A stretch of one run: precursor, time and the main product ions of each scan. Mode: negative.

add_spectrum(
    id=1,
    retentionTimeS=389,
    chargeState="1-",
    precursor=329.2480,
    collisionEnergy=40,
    peaks=[(111.8518,25),(164.9361,77),(235.2757,40),(315.3446,100)]
)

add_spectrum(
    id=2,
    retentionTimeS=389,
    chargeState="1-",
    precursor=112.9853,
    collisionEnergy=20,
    peaks=[(106.3674,100)]
)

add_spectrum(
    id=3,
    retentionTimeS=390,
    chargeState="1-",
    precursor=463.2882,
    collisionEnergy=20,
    peaks=[(102.0201,1),(114.9170,1),(120.0188,1),(151.0403,7),(210.0026,12),(220.9899,2),(221.9368,1),(253.9909,16),(254.0403,1),(269.0341,2),(278.9953,11),(297.9136,2),(299.0043,14),(311.0096,15),(312.2856,1),(313.2509,1),(317.3130,2),(320.0811,2),(322.1745,1),(324.9940,19),(325.0327,2),(327.9987,16),(351.9176,3),(354.9976,13),(356.9794,18),(386.6568,1),(389.2944,2),(391.3675,2),(398.0669,1),(407.2909,8),(420.4029,4),(424.1066,2),(431.1210,7),(444.0511,21),(444.1316,1),(463.2881,100)]
)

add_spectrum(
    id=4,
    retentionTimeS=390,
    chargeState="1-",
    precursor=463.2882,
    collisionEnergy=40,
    peaks=[(102.0038,5),(109.1110,4),(128.8876,6),(132.1565,7),(132.9731,7),(152.1060,6),(163.0201,100),(195.9765,6),(198.2317,29),(201.1893,16),(203.0097,31),(218.1154,4),(232.2257,4),(248.2825,4),(252.9880,59),(261.0986,13),(279.0021,46),(290.9804,54),(291.0041,9),(308.0195,45),(317.0777,4),(321.8781,5),(337.2872,4),(347.3072,7),(357.1480,4),(362.2689,16),(372.3125,6),(373.8831,5),(390.7486,9),(406.0845,5),(407.1010,5),(411.8710,4),(424.3311,4),(429.4934,4),(438.9155,4),(463.2877,59)]
)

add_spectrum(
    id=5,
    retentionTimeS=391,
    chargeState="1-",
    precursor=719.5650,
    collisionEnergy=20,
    peaks=[(135.0782,10),(189.0166,7),(194.9898,7),(205.1200,7),(208.0053,8),(248.9981,5),(254.2609,5),(267.1985,4),(281.2487,100),(281.8195,4),(300.1848,5),(326.9762,5),(333.0237,7),(343.2775,7),(353.0225,8),(356.9910,10),(371.0276,6),(445.9961,3),(448.9893,10),(475.0044,5),(481.3125,5),(519.0583,11),(596.0532,5),(658.9878,8),(659.4486,4),(719.5645,53)]
)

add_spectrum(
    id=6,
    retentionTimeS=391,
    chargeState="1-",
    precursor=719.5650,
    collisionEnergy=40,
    peaks=[(113.0225,10),(139.0675,4),(169.0473,5),(202.0038,8),(210.9962,5),(281.2494,100),(281.9908,6),(293.2486,6),(371.9764,5),(425.0300,3),(428.9733,5),(469.0439,5),(513.0458,6),(514.0499,3),(522.0987,8),(560.0200,3),(599.9797,6),(701.6793,4)]
)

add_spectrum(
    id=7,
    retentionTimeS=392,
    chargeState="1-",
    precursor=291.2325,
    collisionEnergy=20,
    peaks=[(102.0073,4),(108.9477,5),(109.9188,5),(135.1428,4),(140.0143,20),(159.9001,3),(160.1639,5),(172.9967,6),(183.0275,3),(190.1460,3),(204.9877,100),(223.1658,7),(224.8832,3),(229.8897,4),(234.9729,4),(237.8966,4),(250.0551,5),(250.9910,55),(251.0347,4),(258.1910,7),(277.9225,6),(291.2352,10)]
)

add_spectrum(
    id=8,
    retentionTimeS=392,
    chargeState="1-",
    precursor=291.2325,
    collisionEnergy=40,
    peaks=[(124.8465,22),(124.9786,18),(130.9642,18),(146.0571,32),(148.8456,20),(162.0659,22),(164.8128,18),(181.8910,54),(192.8112,29),(192.8980,29),(194.8830,29),(199.7667,58),(202.1126,83),(203.1618,22),(222.8908,18),(227.0573,44),(231.0880,18),(236.7456,72),(239.0595,20),(247.2950,100),(255.1969,23),(274.0872,18),(275.7302,40),(280.3389,22),(282.2377,98),(288.3588,52)]
)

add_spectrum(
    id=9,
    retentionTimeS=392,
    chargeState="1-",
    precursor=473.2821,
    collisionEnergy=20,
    peaks=[(150.1698,1),(151.8231,1),(160.0012,1),(171.7988,2),(188.9972,8),(204.9838,4),(205.1597,11),(217.0466,1),(231.0671,1),(240.1901,3),(263.9969,5),(274.2370,1),(283.0465,1),(283.8132,1),(290.0037,12),(293.7087,1),(294.0210,9),(300.8298,1),(309.0141,9),(310.7025,1),(319.9703,6),(326.6895,1),(328.9771,17),(335.9088,1),(337.7471,1),(340.9943,1),(343.2259,2),(368.8256,1),(410.0247,3),(412.9877,5),(425.7667,2),(427.1667,6),(433.7303,2),(456.9050,3),(457.2553,2),(473.2827,100)]
)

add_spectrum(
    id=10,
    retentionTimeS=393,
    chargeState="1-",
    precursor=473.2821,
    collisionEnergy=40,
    peaks=[(123.0061,11),(132.9923,22),(140.9947,29),(146.8608,2),(163.8056,2),(171.1003,11),(205.1607,55),(223.9613,2),(240.9855,11),(251.9906,25),(253.9931,17),(267.0881,19),(268.9808,13),(302.2003,2),(303.0115,13),(330.2939,11),(331.9767,2),(361.3987,5),(386.1371,2),(395.7914,5),(457.1495,4),(457.2556,28),(473.2819,100)]
)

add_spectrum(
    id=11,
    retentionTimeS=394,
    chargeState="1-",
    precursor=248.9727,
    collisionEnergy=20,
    peaks=[(129.0258,1),(201.0081,25),(201.0365,3),(248.9729,100)]
)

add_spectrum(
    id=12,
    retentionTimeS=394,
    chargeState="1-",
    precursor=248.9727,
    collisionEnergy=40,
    peaks=[(104.9905,100),(105.0174,4),(120.1188,5),(129.0930,5),(130.0269,5),(140.1294,11),(160.0060,86),(160.9216,5)]
)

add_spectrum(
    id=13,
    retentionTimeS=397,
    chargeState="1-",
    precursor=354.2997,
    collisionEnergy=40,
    peaks=[(116.0706,100),(116.1390,4),(119.1596,13),(132.9909,40),(142.9910,45),(152.9605,7),(161.8271,5),(162.9169,8),(177.8206,6),(178.1572,43),(180.8983,3),(184.9799,4),(185.0244,36),(197.0065,39),(199.0016,33),(203.0353,78),(203.0645,9),(211.0568,7),(217.8587,4),(244.8976,4),(244.9828,58),(255.3164,4),(258.9121,7),(266.9784,24),(267.9460,3),(277.1809,4),(291.9655,3),(330.9540,21),(343.0970,4),(347.7428,10)]
)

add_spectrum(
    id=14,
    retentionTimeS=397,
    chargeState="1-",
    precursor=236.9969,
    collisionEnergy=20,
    peaks=[(100.0747,4),(100.8937,4),(101.9932,3),(108.9862,100),(117.0964,5),(121.9883,4),(122.8770,4),(136.9636,8),(145.0798,6),(150.1669,5),(159.1310,39),(170.8343,5),(171.2194,8),(173.8512,6),(177.0888,4),(189.9207,7),(196.1420,7),(204.1850,6),(205.0094,7),(218.0897,6),(218.8914,10),(218.9995,5),(230.8608,13)]
)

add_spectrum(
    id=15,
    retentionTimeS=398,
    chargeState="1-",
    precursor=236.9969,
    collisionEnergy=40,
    peaks=[(102.9681,41),(107.8870,41),(122.0472,37),(137.0206,30),(139.1661,26),(147.9691,23),(148.1486,48),(151.0487,30),(159.0527,37),(168.9221,26),(173.2055,26),(176.1878,26),(188.1807,100),(191.0387,41),(198.0163,37),(201.2485,30),(204.8976,22),(213.2444,49),(214.0982,63),(214.8620,26),(228.1432,23),(230.7605,22),(231.1355,61),(233.9117,37),(234.2008,30),(234.9989,35)]
)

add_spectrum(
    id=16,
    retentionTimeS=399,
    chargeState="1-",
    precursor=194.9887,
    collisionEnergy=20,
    peaks=[(106.9789,10),(111.0011,100),(112.0799,4),(114.0054,9),(117.0588,9),(123.8862,8),(124.1327,15),(127.1450,6),(128.9898,60),(129.0096,9),(132.0923,5),(136.8660,9),(139.9375,8),(144.0097,4),(144.0922,6),(157.1380,12),(160.8290,5),(171.1379,6),(174.9953,13),(175.9110,5),(179.0420,10),(180.8141,5),(181.8816,6),(184.2005,4),(185.9648,15),(186.0453,4),(193.0746,15)]
)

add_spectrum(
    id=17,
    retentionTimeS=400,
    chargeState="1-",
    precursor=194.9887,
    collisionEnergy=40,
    peaks=[(102.1208,100),(107.9412,24),(110.8541,18),(111.0846,18),(114.0057,15),(121.8770,21),(125.9248,24),(147.8722,15),(148.9113,21),(151.0606,38),(153.9036,15),(161.1157,21),(162.8281,24),(168.8233,44),(178.0247,37),(178.1406,18),(186.8412,15),(187.7755,21),(188.9296,50),(189.0545,41),(191.1204,41)]
)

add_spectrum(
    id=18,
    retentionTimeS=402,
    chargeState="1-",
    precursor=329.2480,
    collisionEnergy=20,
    peaks=[(139.1860,4),(153.0465,100),(153.1090,4),(189.9734,4),(202.9903,29),(214.8059,3),(225.0138,38),(226.1453,5),(229.2420,11),(233.2290,49),(236.7991,12),(237.7417,4),(240.9864,24),(241.7305,6),(243.1218,34),(243.1477,5),(261.9475,3),(268.7263,4),(285.2627,23),(289.9859,50),(290.0218,4),(299.2599,91),(310.0511,47),(311.7697,3),(322.7239,8)]
)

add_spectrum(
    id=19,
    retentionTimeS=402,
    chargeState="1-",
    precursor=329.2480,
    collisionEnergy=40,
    peaks=[(105.1011,21),(106.1248,5),(111.8402,12),(125.0617,100),(136.0700,4),(148.9197,4),(163.0367,6),(169.8760,10),(192.9802,15),(195.0383,7),(205.1082,5),(213.8287,12),(241.8387,6),(250.0497,6),(257.0500,5),(265.1873,7),(272.0248,11),(287.3383,8),(301.0409,4),(307.1948,5),(309.7350,8),(316.0115,4)]
)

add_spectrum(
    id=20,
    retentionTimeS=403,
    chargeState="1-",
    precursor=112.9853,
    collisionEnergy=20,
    peaks=[(112.1203,100)]
)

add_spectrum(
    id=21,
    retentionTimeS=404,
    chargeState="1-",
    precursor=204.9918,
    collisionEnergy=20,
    peaks=[(106.0281,6),(116.9943,100),(123.1315,3),(126.0107,4),(138.9974,6),(143.9430,4),(149.0982,4),(165.9981,88),(166.0246,12),(169.0486,4)]
)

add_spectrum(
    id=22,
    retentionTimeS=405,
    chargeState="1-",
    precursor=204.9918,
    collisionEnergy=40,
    peaks=[(100.8559,23),(103.1093,78),(109.8841,24),(113.0056,92),(119.0154,48),(126.0497,30),(126.9256,74),(134.0538,40),(140.9100,52),(153.8044,26),(159.1572,22),(171.9449,57),(178.1035,96),(180.1415,30),(182.8205,74),(183.2345,100),(184.9610,66),(198.0410,26),(198.9469,30),(202.0434,65)]
)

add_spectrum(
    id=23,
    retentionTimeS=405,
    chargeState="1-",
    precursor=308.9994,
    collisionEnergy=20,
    peaks=[(100.9496,30),(101.1208,9),(105.1029,4),(130.8238,4),(133.8596,5),(138.9844,4),(140.9975,17),(147.8864,5),(150.0718,6),(156.8156,6),(159.2018,4),(161.0363,7),(178.2148,4),(180.0296,3),(180.0995,5),(183.8798,6),(184.2194,9),(184.8428,5),(187.2396,32),(192.0299,4),(192.9657,6),(195.0008,100),(195.0624,3),(195.1014,3),(197.2391,12),(207.1467,49),(229.0577,3),(242.8291,5),(254.1511,4),(268.1111,7),(276.1576,3),(282.0413,4),(286.1432,7),(287.9457,5),(300.7635,5),(302.3412,4)]
)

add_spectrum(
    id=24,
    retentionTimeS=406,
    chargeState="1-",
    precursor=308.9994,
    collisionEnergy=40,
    peaks=[(102.1299,3),(104.0640,7),(110.0281,4),(119.0078,6),(121.8425,8),(121.9461,3),(129.0556,100),(129.0899,6),(146.9451,4),(150.1400,4),(155.1093,7),(165.1455,3),(172.9955,23),(180.9927,51),(181.0325,3),(193.1879,3),(200.0321,3),(201.1047,4),(212.0983,10),(243.1434,4),(266.0996,3),(273.7536,6),(282.1289,6),(283.9479,4),(285.8728,4)]
)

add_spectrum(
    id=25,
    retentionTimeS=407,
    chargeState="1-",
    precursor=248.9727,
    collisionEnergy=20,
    peaks=[(122.0767,2),(136.1065,2),(165.0628,1),(183.9269,3),(200.9773,4),(225.9742,1),(248.9706,100)]
)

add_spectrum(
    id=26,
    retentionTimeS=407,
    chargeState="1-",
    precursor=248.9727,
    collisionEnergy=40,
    peaks=[(116.9965,100),(136.1146,11),(154.8583,10),(189.8441,8)]
)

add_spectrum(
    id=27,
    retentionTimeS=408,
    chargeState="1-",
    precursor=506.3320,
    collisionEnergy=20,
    peaks=[(153.0532,4),(196.0390,9),(309.2799,100),(341.9997,7)]
)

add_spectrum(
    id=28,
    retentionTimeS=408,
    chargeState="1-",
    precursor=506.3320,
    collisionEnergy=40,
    peaks=[(196.0369,3),(226.0053,18),(290.9869,37),(309.2333,20),(309.2834,100),(310.0655,4),(310.2815,40)]
)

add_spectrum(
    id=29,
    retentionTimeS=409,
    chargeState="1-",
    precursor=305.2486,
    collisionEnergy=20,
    peaks=[(111.0223,6),(130.9888,100),(149.8589,13),(156.1720,8),(190.9882,31),(203.1214,18),(213.9863,17),(238.2941,3),(243.8921,4),(252.1210,4),(269.2908,6),(305.2446,76)]
)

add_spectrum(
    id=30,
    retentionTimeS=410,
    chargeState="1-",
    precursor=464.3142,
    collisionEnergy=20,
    peaks=[(134.9085,1),(189.0211,7),(196.0407,19),(237.8281,10),(243.9030,2),(245.0337,1),(257.0090,12),(268.2582,2),(269.0627,2),(272.7536,1),(280.9887,7),(287.0921,11),(301.0228,5),(315.0074,14),(315.0750,1),(323.9814,8),(324.0055,4),(338.7702,1),(340.9944,3),(359.0135,12),(377.3946,1),(379.0131,8),(410.7992,1),(421.0060,26),(421.1018,1),(435.7746,1),(450.7282,1),(451.0604,3),(464.3135,100)]
)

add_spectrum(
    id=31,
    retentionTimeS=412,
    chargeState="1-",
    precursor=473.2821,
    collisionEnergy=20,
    peaks=[(105.0031,2),(111.0819,21),(126.1278,1),(159.0639,11),(164.1929,1),(176.9980,9),(178.9913,4),(186.7906,1),(190.9954,10),(205.1658,22),(216.8606,7),(233.7756,2),(242.8670,2),(252.9919,13),(253.1099,2),(255.1553,3),(261.7618,1),(265.7022,3),(270.0070,6),(277.0341,7),(307.0881,12),(308.0378,14),(327.0227,6),(346.9976,6),(370.9924,9),(373.0581,8),(392.9932,9),(413.2129,4),(418.0276,10),(430.8173,2),(441.3590,2),(443.0991,2),(454.0070,6),(457.2619,3),(471.0595,12),(473.2836,100)]
)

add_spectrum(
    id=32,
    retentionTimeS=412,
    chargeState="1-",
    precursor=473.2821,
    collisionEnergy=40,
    peaks=[(140.0158,3),(142.9936,7),(160.0788,14),(172.0142,23),(182.9844,41),(183.0166,3),(204.1243,5),(205.1612,58),(219.9741,35),(252.9897,23),(258.0066,10),(288.9873,25),(289.0119,25),(296.9781,47),(308.9964,7),(386.9863,22),(423.4594,3),(438.0274,5),(448.7043,15),(449.3711,4),(457.2560,86),(458.1485,5),(473.2799,100)]
)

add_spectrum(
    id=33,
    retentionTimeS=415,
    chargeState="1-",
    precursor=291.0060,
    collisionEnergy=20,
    peaks=[(100.9077,8),(119.0685,5),(128.8916,5),(133.9008,5),(135.0790,40),(137.9741,4),(154.9902,82),(155.0680,71),(156.8592,4),(162.1279,5),(166.9915,83),(167.9307,5),(168.9311,5),(170.8525,9),(179.9969,4),(184.0496,4),(188.9993,100),(190.9138,4),(193.2024,7),(199.7618,7),(206.0000,45),(207.0044,66),(207.0405,5),(210.0176,4),(219.1786,89),(237.7899,4),(244.1908,4),(249.2257,3),(260.8008,4),(261.2896,6),(263.8867,5),(270.9988,21),(276.1749,7),(280.9462,5),(287.2028,6),(288.3057,5)]
)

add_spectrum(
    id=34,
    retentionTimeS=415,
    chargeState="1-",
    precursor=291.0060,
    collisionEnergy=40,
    peaks=[(109.9625,6),(120.0112,12),(123.8569,5),(128.9953,52),(129.9635,4),(131.9767,9),(133.0061,100),(147.8441,6),(157.8405,23),(162.1323,11),(175.8603,8),(180.8083,5),(189.9912,6),(192.8740,9),(195.1597,11),(197.9527,13),(199.7973,4),(217.2741,10),(221.1402,42),(222.0974,4),(224.9510,6),(229.2525,11),(245.1204,10),(251.9113,5),(253.9461,7),(254.8000,5),(255.8779,8),(257.1641,4),(260.8458,8),(260.8738,5),(269.1826,24),(275.3435,5),(280.1013,11),(281.0321,6),(286.9436,6),(289.3456,9)]
)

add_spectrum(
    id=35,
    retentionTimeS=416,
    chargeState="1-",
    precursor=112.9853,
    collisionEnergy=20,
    peaks=[(100.6738,100)]
)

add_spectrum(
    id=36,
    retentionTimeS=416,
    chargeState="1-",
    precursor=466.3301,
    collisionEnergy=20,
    peaks=[(140.0128,1),(140.1182,2),(145.0340,7),(146.0690,7),(169.1209,1),(179.0103,8),(189.0186,2),(195.0047,4),(203.8859,1),(217.0948,1),(232.9927,4),(234.8524,1),(241.0176,2),(253.2555,3),(255.0054,1),(267.0038,9),(267.1287,10),(267.1617,1),(269.2690,5),(272.0119,6),(272.0478,1),(275.0043,12),(290.7435,2),(302.3077,3),(321.9936,3),(326.3503,1),(343.0184,1),(383.0357,3),(389.7802,1),(404.2999,2),(405.2723,20),(405.4402,2),(405.9807,2),(421.3717,10),(423.3456,6),(466.3295,100)]
)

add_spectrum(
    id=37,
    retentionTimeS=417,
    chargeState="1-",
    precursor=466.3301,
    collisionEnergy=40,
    peaks=[(105.8492,4),(122.0000,25),(140.0119,100),(140.0570,4),(166.0211,13),(169.9227,27),(186.0107,22),(190.9910,28),(198.9870,34),(244.9829,16),(253.9938,20),(256.8130,3),(268.8745,3),(334.8462,4),(343.3546,4),(405.2803,51),(418.6582,3),(428.9791,3)]
)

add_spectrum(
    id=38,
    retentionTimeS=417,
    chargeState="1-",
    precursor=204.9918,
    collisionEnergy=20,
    peaks=[(102.8693,4),(116.0975,5),(128.0756,6),(128.1033,5),(129.1149,5),(132.8288,6),(135.0791,6),(137.1061,9),(138.0195,10),(140.0693,5),(142.1052,9),(142.9858,12),(149.1447,7),(152.9301,5),(155.0747,8),(170.9662,4),(173.9292,6),(179.9880,7),(181.0159,4),(195.8597,4),(198.9322,9),(200.8362,100)]
)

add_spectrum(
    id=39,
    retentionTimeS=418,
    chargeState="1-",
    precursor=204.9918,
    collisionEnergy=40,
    peaks=[(100.9944,27),(104.9675,32),(110.1047,92),(110.9527,37),(114.0911,69),(117.9406,37),(123.8772,48),(123.9778,26),(124.9047,100),(127.0588,42),(130.1459,43),(132.8609,37),(135.1792,26),(137.0939,80),(145.0884,49),(145.9479,42),(146.1034,26),(156.8897,54),(167.0925,42),(177.1166,63),(182.0880,26),(189.9303,48),(192.2130,74),(195.7722,37),(196.0689,53),(197.1903,26)]
)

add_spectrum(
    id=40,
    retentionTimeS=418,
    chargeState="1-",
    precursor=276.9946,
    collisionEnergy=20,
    peaks=[(102.8870,4),(104.0257,4),(143.1266,6),(145.0337,3),(147.1854,5),(159.9836,6),(161.9243,3),(166.8993,4),(169.9494,6),(181.8488,6),(188.9971,18),(191.0820,3),(204.8601,4),(209.8363,4),(219.0972,4),(223.2439,4),(226.2721,4),(235.9495,70),(236.9126,37),(236.9501,4),(248.0689,3),(248.8395,70),(254.0460,4),(256.9885,100),(257.0220,8),(258.7360,3),(261.7506,4)]
)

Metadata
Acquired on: Agilent 6560 Ion Mobility
Preparation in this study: Cell lysis, methanol protein precipitation, MTBE liquid-liquid extraction with SPLASH LIPIDOMIX; hydrophobic phase analysed by reversed-phase LC-MS (Hypersil GOLD aQ) on Agilent 6560 ion mobility, negative mode.
Method: negative mode, DDA, reversed phase lipidomics
Run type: pooled QC
Sample: chromatography: Reversed phase; Thermo Hypersil GOLD aQ (100 x 2.1mm,1.9um); material: Kidney
Study: Hypertonic stress promotes intracellular lipid accumulation via glutamine anaplerosis
Repository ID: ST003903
